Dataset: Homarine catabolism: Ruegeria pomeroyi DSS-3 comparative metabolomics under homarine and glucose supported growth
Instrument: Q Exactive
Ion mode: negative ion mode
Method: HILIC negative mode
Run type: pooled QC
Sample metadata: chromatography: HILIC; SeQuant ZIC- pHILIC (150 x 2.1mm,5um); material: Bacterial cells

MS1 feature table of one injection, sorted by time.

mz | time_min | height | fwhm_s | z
82.0285 | 0.74 | 1.8e5 | 21 | -
136.0505 | 0.74 | 1.5e5 | 34 | -
138.0662 | 0.74 | 9.9e4 | 2 | -
66.0085 | 0.74 | 8.1e4 | 2 | -
96.0554 | 0.74 | 7.4e4 | 19 | -
86.0234 | 0.75 | 2.2e5 | 9 | -
61.0167 | 0.75 | 1.5e5 | 3 | -
205.1592 | 0.76 | 1.5e5 | 377 | -
95.9789 | 0.77 | 1.9e5 | 2 | -
61.0169 | 0.78 | 1.6e5 | 2 | -
214.0799 | 0.78 | 1.1e5 | 82 | -
95.9789 | 0.80 | 2.1e5 | 11 | -
171.0667 | 0.81 | 1.4e5 | 3 | -
175.0617 | 0.81 | 6.2e4 | 12 | -
135.0665 | 0.86 | 5.9e4 | 11 | -
61.0166 | 0.88 | 8.5e4 | 2 | -
86.0234 | 0.92 | 2.0e5 | 17 | -
122.0348 | 0.92 | 7.9e4 | 3 | -
61.0165 | 0.93 | 9.8e4 | 2 | -
61.0174 | 0.93 | 6.8e4 | 2 | -
96.9588 | 0.93 | 1.9e5 | 23 | -
96.9762 | 0.93 | 1.6e5 | 54 | -
61.0166 | 0.96 | 7.9e4 | 1 | -
109.0395 | 0.97 | 3.8e5 | 5 | -
61.0169 | 0.98 | 1.2e5 | 1 | -
95.9789 | 0.99 | 2.2e5 | 3 | -
96.9761 | 1.02 | 1.4e5 | 4 | -
61.0173 | 1.04 | 1.1e5 | 2 | -
61.0164 | 1.04 | 1.0e5 | 2 | -
91.0289 | 1.09 | 3.4e5 | 6 | -
120.0555 | 1.09 | 2.0e5 | 22 | -
145.0509 | 1.09 | 1.7e5 | 11 | 1
107.0431 | 1.09 | 1.7e5 | 5 | -
82.0285 | 1.09 | 1.6e5 | 16 | -
123.0552 | 1.09 | 1.2e5 | 27 | -
148.0505 | 1.09 | 1.1e5 | 16 | -
122.0348 | 1.09 | 7.3e4 | 5 | -
173.0822 | 1.09 | 6.7e4 | 2 | -
66.0084 | 1.09 | 6.7e4 | 1 | -
93.0081 | 1.09 | 6.0e4 | 2 | -
96.9762 | 1.15 | 1.5e5 | 8 | -
61.0165 | 1.16 | 1.1e5 | 3 | -
86.0234 | 1.18 | 1.9e5 | 6 | -
92.0241 | 1.20 | 1.7e5 | 5 | -
95.9789 | 1.21 | 2.2e5 | 11 | -
132.8667 | 1.21 | 7.0e4 | 24 | -
61.0165 | 1.22 | 1.8e5 | 1 | -
465.0394 | 1.23 | 6.0e4 | 9 | -
96.9761 | 1.24 | 1.5e5 | 4 | -
265.1478 | 1.24 | 1.4e5 | 10 | -
426.9674 | 1.24 | 9.5e4 | 9 | -
169.8330 | 1.25 | 7.5e4 | 13 | -
167.8357 | 1.25 | 6.8e4 | 9 | -
61.0006 | 1.25 | 1.1e5 | 36 | -
61.0165 | 1.27 | 1.1e5 | 1 | -
401.0272 | 1.27 | 1.0e5 | 8 | -
417.0222 | 1.27 | 1.2e5 | 9 | 1
365.0601 | 1.29 | 1.1e5 | 9 | 1
351.0446 | 1.29 | 3.2e5 | 8 | -
567.2289 | 1.29 | 2.4e5 | 13 | 1
61.0167 | 1.29 | 1.8e5 | 1 | -
248.0797 | 1.29 | 8.5e4 | 12 | 2
301.0478 | 1.30 | 2.3e5 | 6 | -
611.2550 | 1.30 | 1.7e5 | 11 | 1
315.0636 | 1.30 | 1.2e5 | 8 | -
337.0148 | 1.30 | 6.7e4 | 7 | -
61.0174 | 1.30 | 8.4e4 | 2 | -
122.0347 | 1.31 | 7.3e4 | 9 | -
96.9762 | 1.33 | 1.6e5 | 11 | -
287.0323 | 1.34 | 1.0e5 | 7 | -
293.1757 | 1.35 | 1.7e5 | 13 | 1
353.0098 | 1.35 | 1.2e5 | 8 | -
237.0351 | 1.35 | 1.5e5 | 6 | -
82.0398 | 1.36 | 3.3e5 | 4 | -
92.0241 | 1.36 | 2.0e5 | 6 | -
86.0235 | 1.36 | 1.8e5 | 54 | -
120.0555 | 1.36 | 1.7e5 | 14 | -
122.0348 | 1.36 | 7.5e4 | 3 | -
61.0164 | 1.36 | 7.4e4 | 1 | -
95.0238 | 1.36 | 7.1e4 | 16 | -
136.0505 | 1.37 | 1.1e5 | 9 | -
100.0391 | 1.37 | 7.8e4 | 96 | -
66.0085 | 1.37 | 7.6e4 | 2 | -
273.0025 | 1.37 | 6.4e4 | 5 | -
61.0165 | 1.38 | 9.8e4 | 2 | -
122.0348 | 1.38 | 6.8e4 | 1 | -
401.0875 | 1.40 | 9.5e4 | 9 | 1
171.1381 | 1.41 | 1.4e5 | 10 | 1
71.0125 | 1.41 | 6.2e4 | 20 | -
82.0400 | 1.42 | 1.9e5 | 2 | -
162.9814 | 1.44 | 9.4e4 | 6 | -
199.1333 | 1.47 | 2.4e5 | 9 | 1
61.0164 | 1.47 | 1.6e5 | 1 | -
288.9973 | 1.47 | 1.1e5 | 10 | -
173.1174 | 1.47 | 9.6e4 | 7 | -
98.9478 | 1.47 | 3.7e5 | 7 | -
109.0395 | 1.48 | 3.8e5 | 5 | -
132.0556 | 1.48 | 2.9e5 | 6 | -
365.2542 | 1.49 | 6.0e4 | 15 | -
61.0168 | 1.49 | 1.6e5 | 2 | -
61.0007 | 1.50 | 7.9e4 | 4 | -
109.0394 | 1.51 | 3.2e5 | 3 | -
123.9009 | 1.52 | 8.8e4 | 96 | -
319.1396 | 1.53 | 1.3e5 | 8 | 1
97.0394 | 1.55 | 6.2e4 | 17 | -
185.1175 | 1.55 | 6.7e4 | 10 | -
61.0013 | 1.55 | 5.9e4 | 2 | -
61.0165 | 1.56 | 1.0e5 | 1 | -
61.0006 | 1.57 | 8.2e4 | 9 | -
103.0388 | 1.58 | 8.2e4 | 7 | -
197.0812 | 1.60 | 6.9e4 | 7 | -
96.9762 | 1.61 | 1.8e5 | 11 | -
113.0756 | 1.61 | 1.1e5 | 8 | -
61.0166 | 1.61 | 9.2e4 | 3 | -
100.9448 | 1.62 | 1.4e5 | 60 | -
112.9980 | 1.63 | 6.6e4 | 100 | -
242.1758 | 1.63 | 6.2e4 | 6 | -
159.0065 | 1.63 | 6.2e4 | 7 | -
214.0798 | 1.64 | 1.1e5 | 76 | -
116.9273 | 1.65 | 2.6e5 | 9 | -
165.0400 | 1.65 | 2.2e5 | 9 | -
333.1190 | 1.66 | 7.7e4 | 8 | -
171.1018 | 1.67 | 2.4e5 | 11 | 1
61.0165 | 1.68 | 1.1e5 | 2 | -
132.0556 | 1.68 | 2.3e5 | 5 | -
136.0505 | 1.68 | 7.9e4 | 6 | -
122.0348 | 1.68 | 6.2e4 | 5 | -
120.0555 | 1.69 | 1.6e5 | 3 | -
124.0504 | 1.69 | 9.2e4 | 24 | -
157.0510 | 1.69 | 8.3e4 | 1 | -
186.0777 | 1.69 | 7.7e4 | 1 | -
61.0169 | 1.69 | 8.0e4 | 1 | -
80.9639 | 1.70 | 1.6e5 | 22 | -
61.0006 | 1.70 | 7.5e4 | 2 | -
207.0116 | 1.72 | 7.2e4 | 9 | -
227.0919 | 1.74 | 1.1e5 | 16 | -
116.9273 | 1.74 | 2.3e5 | 3 | -
61.0162 | 1.74 | 6.3e4 | 2 | -
381.0889 | 1.74 | 1.1e5 | 8 | -
95.9789 | 1.75 | 2.8e5 | 31 | -
116.9273 | 1.77 | 2.3e5 | 9 | -
96.9762 | 1.77 | 1.9e5 | 10 | -
217.0418 | 1.77 | 7.2e4 | 7 | 1
255.0872 | 1.77 | 6.2e4 | 8 | -
145.0509 | 1.80 | 2.0e5 | 4 | 1
136.0505 | 1.80 | 1.2e5 | 4 | -
131.0353 | 1.80 | 1.0e5 | 3 | -
122.0347 | 1.80 | 8.5e4 | 4 | -
138.0662 | 1.80 | 7.6e4 | 3 | -
93.0081 | 1.80 | 5.9e4 | 4 | -
61.0166 | 1.80 | 1.6e5 | 2 | -
96.9762 | 1.83 | 1.9e5 | 4 | -
105.0445 | 1.83 | 1.6e5 | 4 | -
171.0667 | 1.83 | 8.6e4 | 4 | -
199.0064 | 1.83 | 1.1e5 | 7 | -
129.0545 | 1.83 | 6.4e4 | 13 | -
61.0164 | 1.84 | 1.4e5 | 1 | -
61.0006 | 1.84 | 9.7e4 | 9 | -
183.1019 | 1.84 | 8.7e4 | 7 | -
159.0837 | 1.85 | 2.1e5 | 10 | -
98.9545 | 1.86 | 1.9e5 | 2 | -
61.0167 | 1.87 | 1.4e5 | 2 | -
98.9544 | 1.88 | 2.6e5 | 1 | -
107.0432 | 1.88 | 1.5e5 | 9 | -
136.0504 | 1.88 | 8.5e4 | 2 | -
149.0757 | 1.88 | 6.2e4 | 2 | -
98.9544 | 1.89 | 2.7e5 | 1 | -
180.0329 | 1.89 | 9.8e4 | 7 | -
163.0392 | 1.89 | 7.2e4 | 8 | -
224.9845 | 1.89 | 1.9e5 | 10 | -
157.0861 | 1.89 | 8.5e4 | 16 | -
124.0504 | 1.90 | 7.7e4 | 9 | -
122.0347 | 1.90 | 6.5e4 | 2 | -
133.0508 | 1.91 | 1.2e5 | 9 | -
187.0604 | 1.91 | 7.7e4 | 8 | -
82.0479 | 1.92 | 6.4e4 | 117 | -
171.0112 | 1.94 | 1.3e5 | 6 | -
169.0658 | 1.96 | 1.4e5 | 6 | -
61.0166 | 1.96 | 1.2e5 | 2 | -
138.0186 | 1.96 | 1.5e5 | 8 | 1
149.0758 | 1.96 | 3.5e5 | 4 | -
80.9639 | 1.96 | 1.5e5 | 66 | -
131.0702 | 1.97 | 1.2e5 | 6 | -
108.0190 | 1.97 | 6.0e4 | 4 | -
61.0171 | 1.98 | 1.5e5 | 2 | -
136.0504 | 1.99 | 1.1e5 | 4 | -
66.0085 | 1.99 | 6.9e4 | 3 | -
98.9478 | 2.00 | 3.2e5 | 4 | -
96.9761 | 2.00 | 2.0e5 | 3 | -
116.9273 | 2.01 | 2.3e5 | 9 | -
114.9350 | 2.01 | 7.0e4 | 21 | -
135.0440 | 2.02 | 1.1e5 | 6 | -
148.0696 | 2.03 | 1.2e5 | 9 | -
146.0237 | 2.03 | 7.6e4 | 11 | -
98.9545 | 2.05 | 3.8e5 | 13 | -
61.0166 | 2.06 | 9.6e4 | 4 | -
82.0398 | 2.06 | 3.2e5 | 5 | -
132.0556 | 2.06 | 2.4e5 | 6 | -
121.0508 | 2.06 | 2.3e5 | 1 | -
110.0347 | 2.06 | 1.2e5 | 14 | -
